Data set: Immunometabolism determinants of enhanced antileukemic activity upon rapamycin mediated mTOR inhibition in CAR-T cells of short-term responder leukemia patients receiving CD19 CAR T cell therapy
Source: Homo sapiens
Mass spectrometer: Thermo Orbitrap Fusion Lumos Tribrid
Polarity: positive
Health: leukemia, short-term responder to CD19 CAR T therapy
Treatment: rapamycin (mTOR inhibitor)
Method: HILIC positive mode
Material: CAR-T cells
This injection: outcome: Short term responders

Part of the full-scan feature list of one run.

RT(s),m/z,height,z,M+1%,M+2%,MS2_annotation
366,74.096,1.6e7,1,5,-,
366,125.107,3.0e6,-,-,-,C7H13N2+
367,124.087,2.1e6,-,-,-,
368,707.541,2.7e6,-,-,-,
369,74.096,1.6e7,1,5,-,
369,124.087,2.1e6,-,-,-,
370,83.060,2.2e6,-,-,-,
371,706.538,6.3e6,-,-,-,PC 30:0; C38H76NO8P [M+H]+
373,74.096,1.5e7,-,-,-,
373,121.966,1.8e6,-,-,-,
374,124.087,2.1e6,-,-,-,C6H10N3+
376,74.096,1.6e7,1,5,-,
376,125.107,2.9e6,-,-,-,C7H13N2+
376,160.060,2.6e6,-,-,-,C6H10NO4+
376,111.055,1.6e6,-,-,-,C5H7N2O+
378,121.966,1.6e6,-,-,-,
380,83.060,2.0e6,-,-,-,
381,746.568,4.1e6,1,45,-,
381,124.087,2.1e6,-,-,-,
382,74.096,1.6e7,-,-,-,
382,744.553,4.6e6,1,45,-,
383,102.128,3.2e7,-,-,-,C6H16N+
386,74.096,1.7e7,1,5,-,
388,111.055,1.8e6,-,-,-,C5H7N2O+
389,124.087,2.2e6,-,-,-,
392,111.055,1.9e6,-,-,-,C5H7N2O+
393,103.131,2.7e6,-,-,-,
397,74.096,2.0e7,-,-,-,
398,124.087,2.2e6,-,-,-,
399,103.131,2.9e6,-,-,-,
399,718.538,2.7e6,1,46,-,C39H77NO8P+
403,122.096,3.9e6,-,-,-,C8H12N+
404,74.096,2.2e7,-,-,-,
404,160.060,3.6e6,-,-,-,C6H10NO4+
404,103.131,3.1e6,-,-,-,
406,124.087,2.1e6,-,-,-,
407,74.096,2.0e7,1,5,-,
409,103.131,2.7e6,-,-,-,
409,120.081,1.9e6,-,-,-,
410,74.096,2.0e7,-,-,-,
410,125.107,2.9e6,-,-,-,C7H13N2+
412,86.060,2.6e6,-,-,-,C4H8NO+
412,118.123,1.8e6,-,-,-,C6H16NO+
413,102.128,4.4e7,-,-,-,C6H16N+
414,83.060,2.2e6,-,-,-,
414,124.087,2.3e6,-,-,-,
414,111.055,1.8e6,-,-,-,C5H7N2O+
415,122.096,3.7e6,-,-,-,C8H12N+
416,74.096,1.9e7,-,-,-,
417,103.131,3.0e6,-,-,-,
417,124.087,2.1e6,-,-,-,
418,144.982,3.1e7,-,-,-,
418,111.055,1.6e6,-,-,-,C5H7N2O+
419,86.060,2.1e6,-,-,-,C4H8NO+
420,159.076,2.3e6,1,8,-,
421,120.081,3.0e6,-,-,-,
422,158.154,2.6e6,1,11,-,C9H20NO+
422,130.159,2.0e6,-,-,-,
422,88.050,1.7e6,-,-,-,
423,703.574,6.8e6,1,41,12,
424,124.087,1.9e6,-,-,-,
424,74.096,1.3e7,1,5,-,
425,87.055,4.5e6,1,2,-,C3H7N2O+
425,105.066,4.3e6,1,4,-,C3H9N2O2+
425,88.051,2.6e6,-,-,-,
427,122.096,2.5e6,-,-,-,C8H12N+
439,105.066,1.7e6,-,-,-,C3H9N2O2+
441,118.123,1.0e7,-,-,-,C6H16NO+
442,140.002,1.8e6,-,-,-,
443,199.001,4.6e6,1,7,38,
444,181.029,1.9e6,-,-,-,
450,146.980,2.7e6,-,-,-,
450,186.222,2.3e6,-,-,-,C12H28N+
451,83.060,1.8e6,-,-,-,
452,102.128,1.3e7,-,-,-,
453,144.982,6.4e6,-,-,-,
453,233.054,3.0e6,-,-,-,
462,130.159,1.9e6,-,-,-,
467,144.982,4.1e6,-,-,-,
469,130.159,1.6e6,-,-,-,
471,74.096,5.6e6,-,-,-,
475,83.060,1.7e6,-,-,-,
476,74.096,6.7e6,-,-,-,
477,74.096,5.9e6,-,-,-,
478,813.684,4.7e6,1,49,17,SM 42:2;O2; C47H93N2O6P [M+H]+
482,731.605,1.7e6,1,45,12,SM 36:1;O2; C41H83N2O6P [M+H]+
483,83.060,1.8e6,-,-,-,
484,703.574,3.3e7,1,44,11,
484,701.559,1.9e6,1,40,-,SM 34:2;O2; C39H77N2O6P [M+H]+
486,675.543,2.2e6,1,46,10,SM 32:1;O2; C37H75N2O6P [M+H]+
487,74.096,6.0e6,-,-,-,
494,179.035,4.9e6,-,-,-,
494,181.033,2.1e6,-,-,-,
496,524.371,3.3e6,1,28,6,LPC 18:0; C26H54NO7P [M+H]+
500,496.340,2.8e6,1,27,6,LPC 16:0; C24H50NO7P [M+H]+
508,104.107,1.4e8,1,6,-,Choline; C5H14NO [M]+
509,627.535,4.8e6,1,43,19,C41H71O4+
510,104.110,2.2e6,1,10,-,
510,104.109,1.6e6,1,14,-,
513,74.096,7.8e6,1,5,-,
513,137.046,2.2e6,1,5,2,
518,74.096,4.4e6,-,-,-,
522,74.096,5.8e6,-,-,-,
527,713.066,2.9e6,1,9,86,
527,711.070,2.6e6,1,8,-,
530,144.982,3.4e7,1,4,45,
531,74.096,5.4e6,-,-,-,
531,168.113,2.3e6,1,8,2,C8H14N3O+
535,74.096,2.8e6,-,-,-,
538,146.980,9.7e6,-,-,-,
540,118.123,1.9e7,1,7,-,C6H16NO+
540,86.096,2.8e6,1,6,-,C5H12N+
541,74.097,2.4e6,-,-,-,
542,146.980,8.2e6,-,-,-,
556,118.086,2.0e6,-,-,-,
557,144.982,1.2e7,-,-,-,
557,146.980,5.6e6,-,-,-,
560,144.982,1.1e7,-,-,-,
560,146.980,5.1e6,-,-,-,
563,179.035,1.8e6,-,-,-,
567,118.086,1.9e6,-,-,-,
568,158.118,2.1e6,1,10,-,
571,146.980,4.6e6,-,-,-,
572,181.029,2.1e6,1,7,-,
572,199.001,1.6e6,-,-,-,
573,140.002,2.0e6,1,5,-,
573,74.096,1.7e6,-,-,-,
577,371.119,1.9e6,-,-,-,
577,118.065,1.9e6,-,-,-,
577,167.090,1.6e8,1,9,-,
577,121.084,7.6e7,1,7,-,
577,104.058,9.3e6,1,8,-,
577,166.087,5.6e6,-,-,-,Phenylalanine; C9H11NO2 [M+H]+
577,119.068,2.6e6,1,7,13,
577,120.081,2.4e6,-,-,-,
578,189.072,1.6e6,1,9,-,
579,118.065,1.7e6,-,-,-,
584,132.102,9.7e6,1,8,-,C6H14NO2+
584,86.096,3.3e6,1,6,-,C5H12N+
584,74.096,1.7e6,-,-,-,
584,118.086,6.2e7,1,6,-,
584,176.139,3.8e6,1,8,-,
586,106.086,2.1e6,1,5,-,Diethanolamine; C4H11NO2 [M+H]+
587,269.080,2.8e6,1,7,5,C8H17N2O6S+
587,218.139,5.2e6,1,9,-,
587,74.096,1.8e6,-,-,-,
590,112.896,3.4e6,-,-,-,
590,265.112,6.2e6,1,12,4,C12H17N4OS+
590,243.001,1.8e6,-,-,-,
591,112.896,3.5e6,-,-,-,
591,308.850,2.6e6,-,-,-,
592,627.829,2.0e6,-,-,-,
592,234.917,2.1e8,1,4,22,
592,136.940,2.0e8,1,2,15,
592,332.894,1.9e8,-,-,-,
592,334.892,5.6e7,1,6,11,
592,318.879,6.3e6,-,-,-,
592,220.902,2.7e6,-,-,-,
592,434.868,1.9e6,-,-,-,
594,430.871,3.9e7,1,9,36,
594,528.848,2.9e7,1,12,42,
594,626.825,1.3e7,-,-,-,
594,628.823,7.1e6,1,13,21,
594,320.877,1.9e6,-,-,-,
594,822.778,1.6e6,1,19,58,
594,333.898,1.3e7,-,-,-,
594,238.913,3.5e6,1,6,-,
594,724.802,3.3e6,1,18,64,
594,532.845,2.3e6,1,13,7,
594,136.945,1.6e6,-,-,-,
595,208.014,3.3e6,1,7,16,
595,316.920,2.2e6,1,8,-,
596,310.848,1.7e6,-,-,-,
596,218.943,1.8e6,-,-,-,
597,176.875,2.3e6,-,-,-,
598,132.102,2.2e6,1,7,-,
600,118.086,3.1e6,1,6,-,
600,118.123,2.6e6,-,-,-,C6H16NO+
600,179.035,1.8e6,1,5,45,
607,74.096,1.7e6,-,-,-,
609,106.086,3.0e6,-,-,-,Diethanolamine; C4H11NO2 [M+H]+
613,144.982,7.2e6,-,-,-,
613,291.041,2.7e6,1,7,10,C8H16KN2O5S+
613,74.096,1.9e6,1,6,-,
614,253.085,9.9e6,1,8,4,C8H17N2O5S+
619,181.029,2.2e6,1,7,-,
619,235.075,1.1e7,1,8,4,C8H15N2O4S+
619,273.031,3.3e6,1,8,9,
620,204.123,1.3e7,1,10,1,Acetylcarnitine; C9H17NO4 [M+H]+
620,199.001,1.8e6,1,7,40,
621,257.057,2.2e6,1,8,5,
621,140.002,2.1e6,-,-,-,
622,276.101,3.1e6,1,10,5,
622,203.053,1.6e6,-,-,-,
624,131.118,1.0e7,1,6,-,1-Piperazineethanol; C6H14N2O [M+H]+
624,126.136,7.3e6,-,-,-,
624,80.131,4.2e6,-,-,-,
624,284.972,3.9e6,-,-,-,
625,334.107,4.2e7,1,9,-,
625,170.100,4.0e7,1,5,-,
625,292.960,1.9e6,-,-,-,
625,638.999,1.7e6,-,-,-,
625,326.056,1.7e6,-,-,-,
625,366.975,1.6e6,-,-,-,
625,498.112,1.5e7,1,17,-,
625,416.110,1.4e7,1,12,-,
625,580.115,1.0e7,1,17,-,
625,252.103,9.8e6,1,7,-,
625,662.118,4.6e6,1,20,-,
625,744.121,2.5e6,-,-,-,
625,244.954,2.3e6,-,-,-,
625,556.995,1.8e6,-,-,-,
627,106.997,1.6e6,-,-,-,
628,269.012,7.0e6,-,-,-,
628,844.022,4.3e6,-,-,-,
628,802.519,1.7e6,-,-,-,
628,418.989,5.0e6,-,-,-,
628,500.992,4.1e6,-,-,-,
628,172.980,2.0e6,-,-,-,
628,269.030,1.5e6,-,-,-,
629,254.983,1.4e7,1,8,-,
629,336.986,4.0e6,-,-,-,
629,186.995,6.7e8,1,4,1,
629,104.996,3.6e6,-,-,-,
629,104.996,3.3e6,-,-,-,
629,160.035,3.1e6,-,-,-,
629,324.041,2.5e6,-,-,-,
629,582.995,2.3e6,-,-,-,
629,720.516,2.2e6,-,-,-,
629,597.512,1.6e6,-,-,-,
630,268.999,1.4e9,1,7,1,
630,351.002,5.2e8,1,9,2,
630,761.016,3.6e7,1,20,6,
630,843.019,1.9e7,-,-,-,
630,720.015,5.7e6,-,-,-,
630,802.017,3.7e6,-,-,-,
630,433.005,4.9e8,1,12,2,
630,515.007,3.3e8,1,13,3,
630,597.011,1.4e8,1,15,4,
630,679.013,6.2e7,1,20,4,
630,638.012,7.5e6,1,12,-,
630,884.021,2.4e6,-,-,-,
630,679.515,2.1e6,-,-,-,
630,845.024,1.5e6,-,-,-,
631,104.992,3.6e8,1,3,-,
631,178.289,1.6e6,-,-,-,
631,761.518,1.6e6,-,-,-,
632,268.985,7.3e6,-,-,-,
632,186.986,4.1e6,-,-,-,
632,638.514,2.1e6,-,-,-,
634,662.004,2.2e6,-,-,-,
635,169.986,2.1e7,-,-,-,
635,126.022,2.1e7,1,2,5,
635,333.992,1.8e7,1,7,5,
635,251.989,1.3e7,-,-,-,
635,415.995,1.0e7,1,10,-,
635,148.004,8.2e6,-,-,-,
635,497.998,8.0e6,1,13,-,
635,580.001,6.1e6,-,-,-,
635,744.007,1.5e6,-,-,-,
637,284.972,2.2e6,-,-,-,
637,638.999,1.9e6,-,-,-,
638,297.989,1.8e6,-,-,-,
638,556.995,2.5e6,1,16,-,
640,353.011,7.6e6,1,12,-,
641,271.008,1.2e7,1,7,2,
641,338.020,2.2e6,1,12,-,
642,189.005,1.9e7,1,4,1,
642,249.026,1.7e6,-,-,-,
642,167.023,3.1e7,1,4,1,
642,333.039,1.2e7,1,9,2,
642,311.057,8.1e6,1,9,3,
642,355.020,8.0e6,1,9,2,
642,256.017,2.6e6,1,8,-,
642,499.054,2.5e6,1,13,-,
642,521.036,2.3e6,1,12,-,
643,174.014,6.3e6,1,5,-,
643,318.047,2.8e6,1,11,-,
643,340.029,1.7e6,1,11,-,
646,241.085,1.5e6,1,8,-,C7H17N2O5S+
647,433.004,1.2e7,1,10,-,
647,515.007,5.1e6,1,14,-,
650,383.037,1.8e6,1,11,-,
650,301.034,4.6e6,1,2,1,
651,219.031,1.2e7,-,-,-,
651,167.023,6.9e6,1,4,1,
651,385.047,2.6e6,1,5,-,
651,363.065,3.6e6,1,5,-,
651,341.083,3.4e6,1,5,2,
652,197.049,3.4e7,-,-,-,
652,371.109,7.9e6,-,-,-,
652,349.127,7.1e6,-,-,-,
652,393.091,4.0e6,-,-,-,
652,415.073,2.5e6,-,-,-,
652,268.096,1.9e6,1,10,5,
654,457.130,2.0e6,-,-,-,
654,543.150,2.3e6,-,-,-,
655,283.070,2.2e7,1,9,4,
655,521.168,5.6e6,1,22,-,
655,365.073,2.3e6,-,-,-,
656,759.266,1.9e6,-,-,-,
656,261.088,2.5e8,1,8,4,C8H18N2O4S [M+Na]+
656,277.062,5.2e6,-,-,-,
657,499.187,9.7e7,1,17,7,C16H36N4NaO8S2+
657,737.285,2.3e7,1,30,16,
657,618.236,1.7e6,2,51,-,
657,239.106,1.3e9,1,8,4,
657,477.205,1.5e8,1,19,8,C16H37N4O8S2+
657,297.159,5.8e7,1,10,4,
657,715.303,5.6e6,1,29,20,
657,237.091,4.2e6,1,11,72,
657,131.118,3.3e6,-,-,-,
658,261.072,1.8e6,-,-,-,
660,213.090,4.0e6,-,-,-,
662,365.073,2.5e6,1,10,-,
662,543.150,1.5e6,1,19,-,
663,252.101,2.8e6,1,8,5,
664,186.995,1.2e7,1,4,1,
664,146.980,1.6e6,-,-,-,
664,351.001,1.6e6,1,9,-,
664,104.992,1.4e7,1,2,-,
664,268.998,9.4e6,1,6,-,
666,104.992,1.3e7,1,2,1,
670,104.992,1.1e7,-,-,-,
673,144.982,3.3e6,-,-,-,
677,162.112,1.1e7,1,8,1,C7H16NO3+
679,87.092,3.2e6,1,4,-,C4H11N2+
680,144.982,3.1e6,-,-,-,
680,132.077,1.0e7,1,4,-,Creatine; C4H9N3O2 [M+H]+
682,242.115,2.4e6,1,7,-,C8H21NO5P+
685,144.982,3.3e6,-,-,-,
687,195.080,1.0e7,1,6,4,
687,217.062,5.4e6,1,6,4,
687,239.044,2.9e6,1,6,4,
695,90.055,1.7e6,1,4,-,C3H8NO2+
697,347.094,5.5e6,1,11,8,C10H23N2O7S2+
697,369.076,2.6e6,1,10,7,C10H22N2NaO7S2+
697,391.058,1.8e6,1,11,8,
699,140.002,1.6e6,-,-,-,
700,144.982,3.2e6,-,-,-,
700,146.118,2.6e6,1,8,-,C7H16NO2+
708,118.123,1.6e6,-,-,-,C6H16NO+
710,258.110,9.1e7,1,9,1,C8H21NO6P+
710,280.092,5.5e7,1,9,1,
710,537.195,5.4e6,1,20,-,C16H40N2NaO12P2+
710,448.143,4.0e6,1,14,3,
710,515.213,2.5e6,1,17,-,C16H41N2O12P2+
710,296.066,2.2e6,1,11,6,C8H20NO6P [M+K]+
710,104.107,1.9e6,1,8,-,
710,221.019,1.9e6,1,5,-,
711,130.050,2.1e7,1,6,-,
711,84.044,4.7e6,1,5,-,C4H6NO+
712,147.076,3.6e7,1,6,1,C5H10N2O3 [M+H]+
712,169.058,5.7e6,1,6,-,C5H10N2O3 [M+Na]+
714,191.040,4.6e6,1,5,-,
716,144.982,2.9e6,-,-,-,
717,203.053,2.1e6,1,5,-,
719,104.992,1.6e6,-,-,-,
720,177.025,2.5e6,1,5,-,
721,133.061,9.0e6,1,0,1,
722,216.063,9.4e6,1,5,1,
722,238.045,6.0e6,1,6,1,
722,260.027,2.6e6,1,6,-,
723,144.982,2.8e6,-,-,-,
727,200.997,2.1e6,-,-,-,
727,104.992,1.5e6,1,3,-,
732,392.034,2.0e6,1,12,2,
732,348.070,2.9e7,1,11,2,
732,370.052,7.1e6,1,10,2,adenosine 5'-monophosphate; C10H14N5O7P [M+Na]+
736,136.062,2.6e6,1,7,-,
738,199.001,5.1e6,1,6,-,
739,325.043,2.6e6,1,11,2,
741,181.029,2.8e6,1,6,-,
741,140.002,2.8e6,-,-,-,
744,148.060,1.1e8,1,6,1,
744,130.050,2.0e7,1,6,1,
744,84.044,1.5e7,1,4,-,
744,102.055,4.8e6,1,4,-,C4H8NO2+
744,170.042,3.1e6,1,6,-,
745,308.091,1.4e7,1,10,4,
747,98.984,1.0e7,-,-,-,
747,196.961,3.7e6,-,-,-,
747,144.982,3.2e6,-,-,-,
749,416.861,5.6e6,1,5,2,
749,280.964,6.0e6,1,4,3,
749,438.842,1.8e6,-,-,-,
754,134.045,2.9e6,1,5,-,Aspartic acid; C4H7NO4 [M+H]+
755,302.946,2.3e6,1,5,-,
759,364.065,3.4e6,1,10,2,
762,560.079,2.5e6,1,20,4,C15H24N5O14P2+
763,144.982,2.5e6,-,-,-,
768,175.119,5.1e7,1,6,-,
768,197.101,1.7e6,1,7,-,C6H14N4NaO2+
770,144.982,2.4e6,-,-,-,
770,130.098,8.5e6,1,6,-,C5H12N3O+
770,127.098,1.7e6,1,6,-,C5H11N4+
771,147.113,2.7e6,1,6,-,
774,144.982,2.5e6,-,-,-,
775,405.010,2.4e6,1,10,3,
777,140.002,3.1e6,-,-,-,
